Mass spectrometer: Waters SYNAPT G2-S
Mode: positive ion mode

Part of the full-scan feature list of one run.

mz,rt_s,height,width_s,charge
802.518,323,2.9e3,8,-
515.007,325,2.9e5,11,1
268.998,325,2.7e5,12,1
433.004,325,2.2e5,10,1
679.013,325,1.4e5,9,1
597.010,325,1.2e5,9,1
351.001,325,2.6e4,12,1
160.035,326,4.5e3,5,-
834.514,326,4.2e3,6,-
324.041,326,3.5e3,5,-
570.049,326,2.9e3,5,-
580.001,327,1.2e5,4,1
169.986,327,1.0e5,4,1
333.992,327,9.6e4,4,1
644.994,327,5.4e4,4,-
497.997,327,5.0e4,4,1
251.989,327,3.8e4,4,1
826.010,327,3.8e4,4,1
662.004,327,3.8e4,4,1
744.006,327,3.3e4,4,1
398.985,327,2.7e4,4,-
316.982,327,2.4e4,4,-
562.991,327,2.1e4,4,-
415.995,327,1.8e4,4,1
809.001,327,1.6e4,4,1
728.001,327,3.0e3,4,-
195.024,329,3.3e3,4,-
233.051,331,1.2e4,8,1
277.089,331,1.1e4,6,1
192.025,333,3.5e3,5,-
321.115,338,6.0e3,16,-
411.162,338,4.6e3,11,1
347.035,341,2.0e4,7,1
127.039,342,5.2e4,6,1
325.053,342,3.5e4,5,1
363.009,342,1.5e4,6,1
303.071,342,9.3e3,6,1
149.021,342,8.9e3,7,1
341.027,342,5.4e3,6,1
671.080,342,3.2e3,5,-
123.056,343,3.1e3,5,1
311.161,344,6.2e3,5,1
270.182,344,3.0e3,7,1
165.064,345,7.4e3,11,1
285.156,345,3.8e3,7,1
240.123,346,3.1e3,6,-
705.382,347,2.7e3,5,1
245.161,350,5.9e3,8,1
241.155,351,8.1e3,31,1
211.069,351,6.8e3,5,1
271.141,352,3.5e4,9,-
198.088,353,5.1e3,7,1
110.071,353,2.9e3,7,-
143.082,355,1.7e5,13,1
101.071,355,3.2e3,16,-
207.113,357,7.1e3,14,1
160.108,358,8.2e3,16,1
281.150,358,3.5e3,10,1
215.140,358,3.3e3,21,1
338.087,361,7.6e4,5,1
162.055,361,3.3e4,5,1
360.069,361,4.3e3,6,-
376.043,361,4.0e3,6,1
285.156,361,3.3e3,6,1
223.108,362,3.1e3,9,1
184.037,362,3.0e3,7,-
240.096,363,2.9e3,5,-
272.144,367,4.3e3,5,-
325.089,377,3.5e3,6,-
162.113,379,3.3e5,20,1
103.039,379,1.7e4,20,1
102.092,379,4.4e3,20,1
132.077,382,5.1e4,17,1
152.057,382,4.5e3,6,1
124.087,385,5.2e3,16,1
168.052,386,5.6e3,12,1
189.087,389,3.0e3,6,1
144.102,390,2.7e3,10,-
253.155,392,1.1e4,7,1
255.134,392,9.4e3,7,1
210.113,392,7.1e3,7,1
447.092,392,3.8e3,5,1
164.071,392,3.4e3,5,1
297.145,393,9.9e5,7,1
192.102,393,2.7e4,7,1
194.117,393,3.8e3,7,1
279.134,393,2.8e3,7,1
344.206,397,3.9e3,6,1
104.071,397,2.7e3,7,1
146.093,398,5.7e4,7,1
592.297,398,3.2e3,5,1
128.082,398,3.2e3,7,-
129.066,399,4.6e3,7,1
365.105,402,6.2e4,18,1
381.079,402,3.5e4,18,1
226.108,402,2.0e4,7,1
127.039,402,7.6e3,15,1
176.103,402,6.5e3,7,1
163.060,402,4.3e3,14,-
145.050,403,7.2e3,15,1
325.113,403,3.1e3,15,1
229.155,405,8.3e4,15,1
301.150,407,8.9e3,7,1
284.171,409,4.9e3,7,1
313.139,409,3.8e3,7,1
295.128,410,7.9e3,11,1
231.170,412,2.7e4,7,1
160.108,413,8.2e3,14,1
217.129,415,3.6e4,17,1
127.050,415,7.4e3,8,1
259.092,415,4.8e3,6,1
166.086,415,3.8e3,8,1
149.026,416,2.7e3,9,-
171.113,418,3.6e3,15,1
345.092,418,3.0e3,7,1
146.117,419,2.0e4,11,1
526.174,419,2.9e3,7,1
350.101,421,3.3e3,20,1
535.087,421,2.8e3,9,-
169.061,422,7.4e3,17,-
176.128,423,7.0e3,8,1
288.227,424,8.6e3,9,1
203.139,424,5.8e3,17,1
187.107,427,2.8e3,8,-
160.133,428,1.2e5,9,1
101.059,428,1.1e4,15,1
340.185,428,3.8e3,7,1
379.120,428,3.2e3,16,1
407.183,428,2.8e3,5,1
170.092,431,1.7e4,15,1
168.065,431,2.8e3,8,1
294.144,432,1.1e4,5,1
281.149,432,6.4e3,12,1
252.144,432,4.2e3,6,-
145.049,434,8.4e3,18,1
259.165,434,5.0e3,6,1
217.154,435,3.5e4,8,1
258.110,438,5.2e4,11,1
104.107,438,2.0e4,19,1
184.073,438,2.9e3,10,-
325.112,439,9.5e3,19,1
267.201,439,6.5e3,7,-
274.091,442,3.3e3,17,-
168.076,443,6.7e3,9,1
163.060,443,5.9e3,29,-
189.123,444,9.6e3,7,1
129.102,444,3.9e3,7,1
316.175,444,3.5e3,7,-
311.159,445,2.8e3,7,1
342.153,446,5.6e3,15,1
267.133,448,1.7e6,16,1
130.086,448,5.8e3,17,1
172.096,448,5.5e3,19,1
223.144,448,4.4e3,16,1
126.091,448,4.0e3,17,-
225.123,449,2.7e3,17,1
365.104,452,2.7e4,21,1
381.078,452,1.9e4,20,1
318.190,452,1.1e4,6,1
707.218,452,3.0e3,25,1
316.174,454,3.0e3,7,-
343.123,454,2.8e3,13,1
353.133,454,2.8e3,15,1
266.159,455,1.7e4,9,-
182.081,458,4.0e4,5,1
262.128,459,5.8e3,7,1
229.130,459,3.9e3,9,1
812.439,461,2.8e3,5,1
196.096,462,2.0e4,5,1
156.102,463,4.1e3,11,1
218.113,464,2.9e3,6,1
304.174,465,3.4e4,6,1
226.107,466,6.9e3,76,-
311.122,466,5.3e3,5,-
422.143,466,4.9e3,7,1
392.132,467,2.0e4,6,1
298.147,470,1.1e4,38,-
361.170,470,3.9e3,18,1
289.149,471,1.3e4,6,-
283.041,471,5.1e3,7,1
261.144,472,2.9e3,8,1
366.062,473,3.1e3,11,1
248.112,474,2.9e4,19,1
256.081,474,4.9e3,7,-
260.148,474,3.0e3,6,-
229.118,476,1.9e4,44,1
328.138,477,3.0e3,16,1
334.185,478,8.7e3,6,1
266.122,478,5.9e3,19,-
302.159,478,3.4e3,6,-
382.075,479,2.5e4,5,1
206.044,479,1.2e4,5,1
230.102,479,3.4e3,16,-
305.076,480,6.5e3,4,1
189.087,480,4.3e3,24,-
259.092,482,3.5e3,18,-
211.071,483,2.9e3,22,1
286.139,484,1.6e4,22,1
332.169,484,5.0e3,6,-
343.160,484,3.4e3,18,-
241.129,486,1.8e4,8,1
130.050,487,5.1e3,9,1
212.052,487,4.5e3,6,-
231.097,487,3.3e3,22,-
437.238,488,4.3e3,6,1
413.238,488,4.3e3,7,1
288.143,488,3.2e3,7,1
142.050,488,2.8e3,8,-
290.159,489,8.4e4,5,1
121.064,490,4.7e3,15,1
314.122,491,1.4e4,7,1
138.091,491,4.8e3,6,1
241.048,491,3.2e3,7,-
255.133,493,9.6e4,8,1
210.112,493,8.9e3,9,1
284.042,493,6.9e3,6,1
266.032,493,3.2e3,6,-
192.101,493,3.2e3,8,1
302.053,493,2.8e3,6,-
319.160,494,3.1e3,5,-
276.143,497,1.0e5,5,1
262.128,498,3.3e4,5,1
175.071,498,7.9e3,10,-
356.133,498,6.0e3,12,1
157.060,498,3.1e3,10,-
199.060,498,2.7e3,6,-
227.112,499,5.0e3,15,1
270.063,499,2.8e3,8,-
334.185,500,5.8e3,6,1
259.140,500,4.0e3,17,1
384.151,502,3.0e3,5,1
347.071,504,2.7e3,7,-
252.072,505,4.4e3,5,1
176.066,506,9.4e3,6,1
259.129,507,2.6e4,6,1
213.123,507,1.1e4,6,1
178.071,507,6.9e3,7,1
160.060,507,3.6e3,7,1
132.065,507,3.0e3,6,-
114.055,508,4.2e3,7,1
453.124,509,3.1e4,12,1
303.155,509,8.1e3,5,-
304.154,509,2.7e3,6,1
277.093,510,4.9e3,11,1
165.055,511,3.1e3,5,-
183.065,511,3.0e3,10,1
365.173,512,3.1e4,7,1
306.154,513,1.3e4,5,1
467.249,514,5.3e4,5,1
348.070,514,6.3e3,7,-
177.039,516,7.1e3,6,1
384.114,516,3.7e3,5,-
391.026,516,3.6e3,6,1
375.053,516,3.3e3,11,1
453.233,516,2.7e3,6,-
205.082,518,5.8e3,6,1
159.076,518,3.6e3,7,-
351.158,519,9.4e3,16,1
283.129,519,3.7e3,8,1
298.052,520,9.6e3,7,1
350.180,520,5.6e3,5,1
245.113,521,7.7e3,6,1
226.071,521,3.6e3,5,-
261.144,522,4.9e4,5,1
297.144,524,8.9e4,31,-
473.175,524,2.6e4,7,1
343.123,528,3.5e3,13,1
274.103,528,3.5e3,11,1
172.108,529,5.2e3,9,-
543.131,530,9.3e3,11,1
309.165,530,3.4e3,9,1
291.155,530,3.2e3,6,1
203.150,531,9.6e4,6,1
695.233,531,1.1e4,9,1
527.157,531,1.0e4,11,1
248.113,531,6.4e3,7,1
145.061,531,5.1e3,10,1
158.129,531,4.5e3,7,-
116.071,531,4.4e3,7,-
241.031,531,3.0e3,12,1
191.066,532,1.1e4,11,1
271.103,532,5.0e3,5,1
593.002,536,2.1e4,6,1
822.990,536,1.8e4,6,1
650.498,536,8.0e3,5,1
133.028,536,4.3e3,6,-
707.995,537,2.7e4,6,1
478.008,537,1.0e4,6,1
248.021,537,1.0e4,7,-
765.491,537,7.1e3,5,1
535.504,537,7.0e3,4,1
363.015,537,6.9e3,7,1
163.060,540,7.7e3,9,-
343.123,540,5.1e3,6,1
730.091,540,2.7e3,10,1
522.201,541,6.8e3,10,1
332.156,542,1.3e4,4,1
325.112,544,2.4e4,9,1
145.049,544,6.4e3,10,-
543.131,544,4.0e3,13,1
527.157,545,4.1e3,11,1
487.164,545,3.8e3,11,1
333.140,546,6.9e3,7,1
309.165,547,5.5e3,10,1
291.154,547,3.8e3,10,1
335.073,551,3.5e3,6,1
295.150,552,3.7e3,10,-
203.066,552,2.8e3,6,1
204.153,554,3.6e3,9,-
203.150,557,3.5e4,10,-
333.140,558,2.2e4,4,1
250.093,558,1.1e4,7,1
399.144,558,7.0e3,7,1
298.097,558,3.1e3,9,1
353.112,559,4.6e3,5,1
239.139,559,4.3e3,6,1
225.123,561,6.4e4,10,1
130.086,561,2.5e4,12,1
319.161,562,3.7e3,15,1
223.075,565,3.6e3,13,1
134.027,565,3.4e3,12,-
247.140,568,3.7e3,8,1
358.113,568,3.5e3,6,1
182.081,568,2.8e3,8,1
428.175,570,5.2e3,5,1
219.134,570,5.2e3,6,1
410.165,570,2.9e3,5,1
291.155,571,6.5e3,11,1
309.165,573,9.4e3,11,1
152.057,573,2.7e3,11,-
837.297,578,5.6e3,10,1
526.126,579,3.6e3,7,1
262.139,585,9.3e3,9,1
469.104,589,2.6e4,4,1
297.144,590,7.7e4,12,1
226.107,590,4.4e3,50,1
328.957,593,5.6e3,5,1
423.007,594,1.3e5,7,1
404.996,594,2.8e4,7,1
652.980,594,1.5e4,5,1
845.007,594,1.2e4,4,1
230.981,594,1.1e4,5,1
520.982,594,1.1e4,7,1
460.956,594,8.8e3,5,1
441.980,594,7.6e3,4,1
433.991,594,6.0e3,6,2
750.956,594,5.0e3,5,-
317.017,594,4.0e3,7,-
186.991,594,3.9e3,7,-
361.007,594,3.8e3,7,-
734.980,594,2.7e3,9,1
615.033,595,3.7e4,6,1
326.994,595,3.4e3,4,2
215.016,596,5.2e3,21,1
637.003,599,7.3e3,11,1
829.030,599,4.6e3,11,1
371.009,600,8.7e3,10,1
444.982,600,7.9e3,14,1
426.003,600,3.6e3,8,2
239.040,600,3.5e3,9,1
407.030,601,1.1e5,9,1
389.020,601,3.9e4,8,1
275.025,601,2.7e4,8,1
621.026,601,2.4e4,7,1
429.001,601,1.9e4,5,1
813.053,601,1.2e4,7,1
301.040,601,9.7e3,10,1
526.975,601,7.0e3,8,1
124.024,601,5.4e3,9,-
171.014,601,4.8e3,8,-
835.024,601,4.6e3,5,1
213.024,601,4.4e3,9,1
642.996,601,4.2e3,5,1
345.030,601,3.5e3,10,1
719.003,601,3.2e3,8,1
526.012,601,3.2e3,4,1
256.030,601,3.1e3,9,1
194.030,601,2.8e3,9,-
185.029,601,2.8e3,8,1
525.013,601,2.7e3,4,2
166.035,601,2.7e3,8,-
312.980,602,4.4e3,19,1
169.035,602,2.9e3,9,-
242.161,605,2.9e3,16,1
175.119,608,1.5e4,16,1
184.073,609,1.1e4,7,1
291.130,610,7.5e3,5,1
311.102,612,4.6e3,6,1
290.146,613,5.9e3,11,-
114.066,615,6.1e3,15,1
260.172,615,5.5e3,15,1
309.166,620,2.7e5,13,1
225.123,620,6.7e4,13,1
273.144,620,6.5e4,13,1
291.155,620,5.9e4,13,1
255.134,620,6.8e3,13,1
523.161,620,4.5e3,14,1
331.134,620,2.7e3,12,1
128.071,621,1.1e4,13,1
147.113,621,4.3e3,14,1
